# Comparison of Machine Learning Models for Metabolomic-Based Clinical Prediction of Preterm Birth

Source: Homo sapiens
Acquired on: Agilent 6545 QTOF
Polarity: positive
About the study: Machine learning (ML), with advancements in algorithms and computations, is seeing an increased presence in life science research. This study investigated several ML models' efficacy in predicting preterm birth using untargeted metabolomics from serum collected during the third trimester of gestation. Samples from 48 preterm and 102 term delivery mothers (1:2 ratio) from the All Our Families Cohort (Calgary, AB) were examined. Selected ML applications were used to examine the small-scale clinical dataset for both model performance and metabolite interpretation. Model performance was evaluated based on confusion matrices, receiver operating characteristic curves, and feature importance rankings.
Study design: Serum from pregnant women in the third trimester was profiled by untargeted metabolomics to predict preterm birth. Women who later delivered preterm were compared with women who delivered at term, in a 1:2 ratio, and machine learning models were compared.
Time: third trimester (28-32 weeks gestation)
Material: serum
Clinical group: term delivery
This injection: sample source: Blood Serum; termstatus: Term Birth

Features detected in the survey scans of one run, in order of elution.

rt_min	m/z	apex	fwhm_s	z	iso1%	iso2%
12.42	139.987	8.1e2	6	-	-	-
12.42	126.967	6.3e2	6	-	-	-
12.43	143.959	2.4e3	6	-	-	-
12.43	243.884	5.9e2	6	-	-	-
12.43	114.956	5.8e2	6	-	-	-
12.44	100.956	1.0e3	6	-	-	-
12.44	140.995	9.1e2	6	-	-	-
12.44	186.981	1.7e3	6	-	-	-
12.44	99.969	1.2e3	5	-	-	-
12.44	224.164	5.3e2	178	-	-	-
12.45	438.320	4.8e2	2	-	-	-
12.45	282.278	4.5e2	11	-	-	-
12.45	101.964	4.4e2	5	-	-	-
12.46	568.565	7.2e2	8	1	41	-
12.47	727.274	1.4e3	2	1	31	-
12.47	507.364	8.1e2	3	-	-	-
12.48	140.068	1.3e3	6	-	-	-
12.48	303.153	1.1e3	3	-	-	-
12.48	515.369	9.0e2	4	-	-	-
12.48	633.469	8.5e2	4	1	39	-
12.48	437.193	7.0e2	7	-	-	-
12.48	393.197	6.4e2	4	-	-	-
12.48	707.374	5.9e2	4	-	-	-
12.48	353.265	5.6e2	3	-	-	-
12.48	507.303	4.9e2	4	-	-	-
12.48	539.368	4.5e2	4	-	-	-
12.48	559.395	2.0e3	3	1	27	-
12.48	513.354	2.0e3	3	1	26	-
12.48	485.321	1.5e3	3	1	34	-
12.48	90.976	1.2e3	4	-	-	-
12.48	405.154	1.0e3	8	-	-	-
12.48	533.379	7.8e2	4	-	-	-
12.48	491.369	7.1e2	4	-	-	-
12.48	343.221	6.9e2	3	-	-	-
12.48	583.393	6.4e2	4	-	-	-
12.48	281.247	6.1e2	5	-	-	-
12.48	475.338	5.9e2	3	-	-	-
12.48	581.377	5.4e2	4	-	-	-
12.48	467.307	4.5e2	4	-	-	-
12.48	407.149	4.5e2	6	-	-	-
12.49	557.379	2.1e3	3	1	32	-
12.49	511.336	1.0e3	4	1	30	-
12.49	509.319	8.2e2	5	-	-	-
12.49	461.322	6.0e2	4	-	-	-
12.49	325.210	5.5e2	3	-	-	-
12.49	541.385	5.1e2	5	-	-	-
12.49	579.359	4.4e2	3	-	-	-
12.50	489.354	2.8e3	4	1	26	-
12.50	561.411	2.4e3	4	1	31	28
12.50	487.338	2.2e3	6	1	28	-
12.50	531.363	1.6e3	3	1	29	-
12.50	341.159	6.1e2	8	-	-	-
12.50	266.172	6.1e2	6	-	-	-
12.50	517.385	4.6e2	6	-	-	-
12.51	635.483	9.2e2	4	1	37	-
12.51	553.344	4.8e2	2	-	-	-
12.53	381.202	6.8e2	5	-	-	-
12.55	111.020	4.4e2	12	-	-	-
12.55	453.347	6.3e2	4	-	-	-
12.55	638.606	4.8e2	6	-	-	-
12.56	477.354	5.5e2	8	-	-	-
12.56	510.413	4.6e2	4	-	-	-
12.59	114.956	5.4e2	23	-	-	-
12.60	376.318	7.2e2	6	-	-	-
12.60	143.959	2.1e3	24	-	-	-
12.60	186.981	1.8e3	18	-	-	-
12.60	99.969	1.1e3	21	-	-	-
12.60	145.955	9.0e2	17	-	-	-
12.60	126.967	5.3e2	22	-	-	-
12.62	140.995	9.1e2	12	-	-	-
12.62	548.611	5.9e2	11	-	-	-
12.62	115.964	5.0e2	17	-	-	-
12.63	350.212	9.5e2	3	-	-	-
12.63	100.956	7.7e2	23	-	-	-
12.64	284.910	5.7e2	20	-	-	-
12.64	243.884	6.0e2	10	-	-	-
12.65	98.961	2.0e3	21	-	-	-
12.70	536.611	5.9e2	12	-	-	-
12.72	487.338	6.9e2	3	-	-	-
12.73	363.182	2.3e3	3	1	25	42
12.73	562.414	5.3e2	9	-	-	-
12.74	409.327	5.4e2	3	-	-	-
12.77	554.371	4.2e2	12	-	-	-
12.78	399.210	4.4e2	3	-	-	-
12.79	377.228	5.2e2	3	-	-	-
12.79	408.307	1.1e3	4	-	-	-
12.79	431.383	7.5e2	4	-	-	-
12.88	469.388	2.2e3	4	1	30	-
12.88	514.445	1.9e3	3	1	30	-
12.89	521.418	1.2e3	6	1	28	-
12.93	431.383	1.2e3	3	1	25	-
12.93	582.205	5.9e2	2	1	59	-
12.94	584.487	1.4e3	2	-	-	-
12.94	559.130	6.3e2	2	-	-	-
12.95	541.385	1.0e3	4	1	38	-
12.95	250.178	6.8e2	6	-	-	-
12.96	513.352	2.5e3	3	1	30	-
12.96	537.411	2.1e3	3	1	28	-
12.96	158.964	1.9e3	7	-	-	-
12.96	559.394	1.2e3	3	1	28	-
12.96	605.375	1.2e3	3	1	28	-
12.96	140.068	7.9e2	6	-	-	-
12.96	266.172	7.2e2	6	-	-	-
12.96	613.442	5.7e2	5	-	-	-
12.96	535.395	5.0e2	6	-	-	-
12.96	557.377	4.4e2	3	-	-	-
12.97	586.502	1.6e3	4	1	35	-
12.97	579.401	5.2e2	3	-	-	-
12.97	558.472	4.2e2	6	-	-	-
12.97	489.354	2.0e3	4	1	26	-
12.97	90.976	1.8e3	4	-	-	-
12.97	493.324	8.4e2	4	-	-	-
12.97	675.377	7.9e2	3	-	-	-
12.97	633.468	7.6e2	4	1	41	-
12.97	437.192	7.5e2	6	-	-	-
12.97	635.483	6.9e2	4	1	52	-
12.97	615.458	5.0e2	5	-	-	-
12.97	281.247	5.0e2	3	-	-	-
12.98	537.351	7.8e2	3	-	-	-
12.98	543.400	7.3e2	4	-	-	-
12.98	511.336	7.2e2	4	-	-	-
12.98	294.938	5.8e2	16	-	-	-
12.98	515.369	2.0e3	4	1	29	-
12.98	449.140	4.6e2	3	-	-	-
12.99	517.384	5.2e2	5	-	-	-
12.99	539.368	4.8e2	4	-	-	-
13.00	395.219	2.3e3	8	1	25	39
13.05	514.445	9.7e2	6	-	-	-
13.05	460.268	5.9e2	6	-	-	-
13.05	145.955	4.9e2	4	-	-	-
13.05	90.507	5.2e2	4	-	-	-
13.05	469.387	4.9e2	5	-	-	-
13.05	139.987	4.3e2	2	-	-	-
13.06	186.981	8.5e2	5	-	-	-
13.06	105.953	4.3e2	4	-	-	-
13.06	143.959	1.2e3	4	-	-	-
13.06	103.955	1.1e3	5	-	-	-
13.06	98.961	1.0e3	4	-	-	-
13.06	99.969	5.9e2	4	-	-	-
13.06	429.404	4.3e2	2	-	-	-
13.07	184.986	2.3e3	4	-	-	-
13.07	146.980	1.7e3	5	-	-	-
13.07	100.956	4.7e2	3	-	-	-
13.08	708.509	4.4e2	7	-	-	-
13.09	406.328	1.8e3	8	1	25	-
13.10	216.923	7.2e2	27	-	-	-
13.11	639.455	9.7e2	3	1	38	-
13.11	535.333	7.6e2	3	-	-	-
13.11	266.172	6.1e2	6	-	-	-
13.11	617.473	2.0e3	4	1	33	18
13.11	557.378	1.1e3	3	1	33	-
13.11	489.354	8.7e2	4	-	-	-
13.11	637.440	7.0e2	3	-	-	-
13.11	633.467	6.1e2	4	-	-	-
13.11	493.325	5.2e2	4	-	-	-
13.12	615.458	1.8e3	4	1	42	-
13.12	517.385	1.2e3	6	-	-	-
13.12	90.976	1.1e3	4	-	-	-
13.12	463.374	9.7e2	3	-	-	-
13.12	561.411	7.5e2	6	-	-	-
13.12	539.367	6.5e2	4	-	-	-
13.12	541.385	6.0e2	4	-	-	-
13.12	613.441	5.1e2	3	-	-	-
13.13	589.443	2.0e3	3	1	31	15
13.13	140.068	1.2e3	5	-	-	-
13.13	611.424	8.5e2	3	-	-	-
13.13	675.378	7.0e2	3	-	-	-
13.13	543.400	5.6e2	3	-	-	-
13.13	515.368	4.5e2	3	-	-	-
13.13	558.472	6.3e2	4	-	-	-
13.13	107.966	5.8e2	68	-	-	-
13.16	339.182	9.7e2	9	-	-	-
13.18	243.941	6.3e2	39	-	-	-
13.18	407.169	5.0e2	8	-	-	-
13.20	708.510	4.3e2	29	-	-	-
13.55	180.138	4.4e2	62	-	-	-
13.57	124.087	9.1e2	98	-	-	-
13.72	430.912	4.7e2	121	-	-	-
13.76	365.135	9.3e2	88	-	-	-
13.78	130.159	4.7e2	88	-	-	-
13.80	494.565	6.8e2	84	-	-	-
13.87	103.955	1.5e3	100	-	-	-
14.00	286.906	4.9e2	39	-	-	-
14.07	519.401	2.7e3	3	1	31	-
14.07	639.455	5.2e2	14	-	-	-
14.08	542.476	1.8e3	3	1	28	-
14.08	640.550	9.9e2	3	1	38	-
14.08	460.268	5.9e2	18	-	-	-
14.08	274.273	4.6e2	16	-	-	-
14.08	341.198	4.5e2	4	-	-	-
14.09	523.599	5.3e2	78	-	-	-
14.09	426.249	5.0e2	4	-	-	-
14.09	450.211	4.2e2	3	-	-	-
14.10	708.510	4.4e2	15	-	-	-
14.11	382.224	4.7e2	4	-	-	-
14.21	122.097	4.8e2	102	-	-	-
14.24	414.326	4.9e2	214	-	-	-
14.25	116.972	4.5e2	11	-	-	-
14.32	522.596	1.2e3	78	-	-	-
14.32	105.953	6.6e2	95	-	-	-
